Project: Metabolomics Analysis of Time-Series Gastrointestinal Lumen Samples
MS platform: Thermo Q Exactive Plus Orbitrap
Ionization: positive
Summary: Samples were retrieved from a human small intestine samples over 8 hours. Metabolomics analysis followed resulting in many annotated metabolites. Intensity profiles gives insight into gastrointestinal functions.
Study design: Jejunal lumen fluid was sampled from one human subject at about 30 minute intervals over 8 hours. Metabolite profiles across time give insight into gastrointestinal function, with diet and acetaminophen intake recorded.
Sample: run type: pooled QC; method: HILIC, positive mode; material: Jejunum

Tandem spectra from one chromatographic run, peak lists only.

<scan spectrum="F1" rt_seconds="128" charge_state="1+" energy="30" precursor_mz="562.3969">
<mz>68.7058 90.1256 92.1624 96.2037 99.1421 136.7819 222.4589 429.3737</mz>
<intensity>83 89 84 93 89 92 90 100</intensity>
</scan>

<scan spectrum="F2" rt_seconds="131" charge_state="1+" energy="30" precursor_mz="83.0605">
<mz>56.0499 83.0605</mz>
<intensity>2 100</intensity>
</scan>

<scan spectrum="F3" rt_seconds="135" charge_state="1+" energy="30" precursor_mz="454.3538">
<mz>59.6242 66.6256 82.8119 105.6354 183.4376 190.2737 207.7895 454.3554</mz>
<intensity>67 69 71 61 71 60 76 100</intensity>
</scan>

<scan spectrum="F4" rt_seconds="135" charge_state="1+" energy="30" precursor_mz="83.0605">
<mz>56.0498 83.0605</mz>
<intensity>2 100</intensity>
</scan>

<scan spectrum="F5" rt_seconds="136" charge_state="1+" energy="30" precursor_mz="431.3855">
<mz>70.0652 81.0701 92.9662 93.0698 95.0855 131.0857 175.1493 240.7628 244.8636 257.2000 304.1880</mz>
<intensity>48 100 33 29 43 43 32 27 29 28 34</intensity>
</scan>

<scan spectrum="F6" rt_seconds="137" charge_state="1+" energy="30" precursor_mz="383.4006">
<mz>53.4594 60.1481 117.3337 165.6378 188.0723 330.3373</mz>
<intensity>76 87 79 91 100 86</intensity>
</scan>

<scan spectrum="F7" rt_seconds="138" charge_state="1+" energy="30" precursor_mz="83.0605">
<mz>56.0498 83.0605</mz>
<intensity>2 100</intensity>
</scan>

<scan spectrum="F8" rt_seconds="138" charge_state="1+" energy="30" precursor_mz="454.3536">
<mz>80.0926 190.9524 304.1836 454.3539</mz>
<intensity>39 41 65 100</intensity>
</scan>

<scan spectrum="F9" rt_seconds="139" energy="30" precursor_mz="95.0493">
<mz>67.0545 95.0494</mz>
<intensity>46 100</intensity>
</scan>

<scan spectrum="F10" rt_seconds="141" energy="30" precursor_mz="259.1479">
<mz>50.5794 111.2309 168.9973</mz>
<intensity>81 100 96</intensity>
</scan>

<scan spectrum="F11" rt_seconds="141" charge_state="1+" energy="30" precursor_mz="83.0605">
<mz>56.0498 83.0605</mz>
<intensity>2 100</intensity>
</scan>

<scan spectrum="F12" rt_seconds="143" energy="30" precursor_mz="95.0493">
<mz>67.0545 95.0494</mz>
<intensity>35 100</intensity>
</scan>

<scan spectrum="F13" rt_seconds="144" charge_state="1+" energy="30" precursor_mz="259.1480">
<mz>61.8877 114.0921 142.1220 198.0166</mz>
<intensity>20 22 22 100</intensity>
</scan>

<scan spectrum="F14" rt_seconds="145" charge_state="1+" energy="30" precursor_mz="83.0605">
<mz>56.0498 83.0605</mz>
<intensity>2 100</intensity>
</scan>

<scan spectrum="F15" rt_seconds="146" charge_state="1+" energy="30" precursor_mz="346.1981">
<mz>211.1078 223.1090 269.1132 283.1295</mz>
<intensity>30 5 27 100</intensity>
</scan>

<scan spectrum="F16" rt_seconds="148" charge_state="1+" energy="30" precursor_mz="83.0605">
<mz>56.0499 83.0605</mz>
<intensity>2 100</intensity>
</scan>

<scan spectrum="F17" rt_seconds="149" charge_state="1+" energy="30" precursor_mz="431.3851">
<mz>67.0543 70.0652 81.0697 93.0698 95.0858 107.0856 175.1490 181.1596 187.0979 201.0220 228.1976 312.2996 403.0142</mz>
<intensity>26 25 100 43 39 35 28 25 31 46 33 84 27</intensity>
</scan>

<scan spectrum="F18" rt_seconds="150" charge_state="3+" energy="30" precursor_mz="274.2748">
<mz>59.8886 93.9620 192.8872 256.2627 274.2748 293.6204 313.0967 332.4893 366.7210 487.4480 698.0622</mz>
<intensity>1 1 1 2 100 1 1 1 1 1 1</intensity>
</scan>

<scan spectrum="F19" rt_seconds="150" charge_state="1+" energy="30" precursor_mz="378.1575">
<mz>199.3508 266.9387 278.3200 360.5280 378.1601</mz>
<intensity>68 51 58 61 100</intensity>
</scan>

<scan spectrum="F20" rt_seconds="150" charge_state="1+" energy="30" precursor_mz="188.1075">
<mz>129.0910 188.1074</mz>
<intensity>1 100</intensity>
</scan>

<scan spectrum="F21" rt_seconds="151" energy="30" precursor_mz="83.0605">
<mz>56.0499 83.0605</mz>
<intensity>2 100</intensity>
</scan>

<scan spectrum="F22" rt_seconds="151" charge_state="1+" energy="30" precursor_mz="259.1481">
<mz>55.8994 91.9696 142.1227 142.9268</mz>
<intensity>77 82 100 92</intensity>
</scan>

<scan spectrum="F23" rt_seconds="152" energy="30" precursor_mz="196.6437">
<mz>81.0702 84.0445 95.0858</mz>
<intensity>93 100 93</intensity>
</scan>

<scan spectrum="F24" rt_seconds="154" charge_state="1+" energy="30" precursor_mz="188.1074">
<mz>144.0811 188.1073</mz>
<intensity>1 100</intensity>
</scan>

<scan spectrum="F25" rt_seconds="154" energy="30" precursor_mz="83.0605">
<mz>56.0498 83.0605</mz>
<intensity>2 100</intensity>
</scan>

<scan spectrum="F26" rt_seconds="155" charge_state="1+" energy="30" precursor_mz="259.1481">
<mz>84.2681 118.2353 175.5888 259.1471</mz>
<intensity>50 46 46 100</intensity>
</scan>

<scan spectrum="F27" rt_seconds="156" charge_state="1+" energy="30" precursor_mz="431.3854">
<mz>62.9505 75.0616 81.0698 83.0859 95.0857 100.9338 163.1482 175.1472 228.1965 324.2701</mz>
<intensity>38 46 100 57 98 54 54 48 47 53</intensity>
</scan>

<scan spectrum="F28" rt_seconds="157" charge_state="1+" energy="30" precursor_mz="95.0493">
<mz>67.0543 95.0493</mz>
<intensity>15 100</intensity>
</scan>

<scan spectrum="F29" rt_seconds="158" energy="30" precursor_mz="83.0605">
<mz>56.0498 83.0605</mz>
<intensity>2 100</intensity>
</scan>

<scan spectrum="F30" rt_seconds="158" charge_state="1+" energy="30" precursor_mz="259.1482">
<mz>71.1071 120.9252 136.5424 162.5448 195.2701 259.1472</mz>
<intensity>78 92 92 90 88 100</intensity>
</scan>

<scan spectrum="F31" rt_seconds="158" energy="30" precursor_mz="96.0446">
<mz>79.0417 96.0445</mz>
<intensity>26 100</intensity>
</scan>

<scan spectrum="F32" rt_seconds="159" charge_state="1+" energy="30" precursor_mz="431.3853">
<mz>76.8961 81.0700 86.8654 93.0699 95.0855 105.9753 117.0763 134.8608 163.1479 307.8448 416.8074</mz>
<intensity>40 87 39 52 100 37 45 40 46 45 46</intensity>
</scan>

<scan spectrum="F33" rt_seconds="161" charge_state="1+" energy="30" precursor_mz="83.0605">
<mz>56.0499 83.0605</mz>
<intensity>2 100</intensity>
</scan>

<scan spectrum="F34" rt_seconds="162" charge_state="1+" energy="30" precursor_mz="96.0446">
<mz>79.0418 96.0445</mz>
<intensity>28 100</intensity>
</scan>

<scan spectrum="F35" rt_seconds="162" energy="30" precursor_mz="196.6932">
<mz>81.0700 84.0446 95.0857</mz>
<intensity>85 100 95</intensity>
</scan>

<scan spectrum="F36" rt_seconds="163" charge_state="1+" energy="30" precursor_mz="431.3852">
<mz>55.0117 81.0700 90.0132 95.0857 166.0866 173.1333 202.8285 304.1839 309.1250</mz>
<intensity>41 81 46 100 49 54 63 46 47</intensity>
</scan>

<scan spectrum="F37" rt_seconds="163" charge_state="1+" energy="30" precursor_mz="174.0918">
<mz>174.0564 174.0918 174.1266</mz>
<intensity>1 100 3</intensity>
</scan>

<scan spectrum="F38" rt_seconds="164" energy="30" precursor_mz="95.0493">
<mz>67.0546 95.0494</mz>
<intensity>50 100</intensity>
</scan>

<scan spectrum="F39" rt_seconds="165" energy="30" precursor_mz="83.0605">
<mz>56.0499 83.0605</mz>
<intensity>2 100</intensity>
</scan>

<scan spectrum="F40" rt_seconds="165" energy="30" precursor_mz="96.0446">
<mz>79.0418 96.0446</mz>
<intensity>28 100</intensity>
</scan>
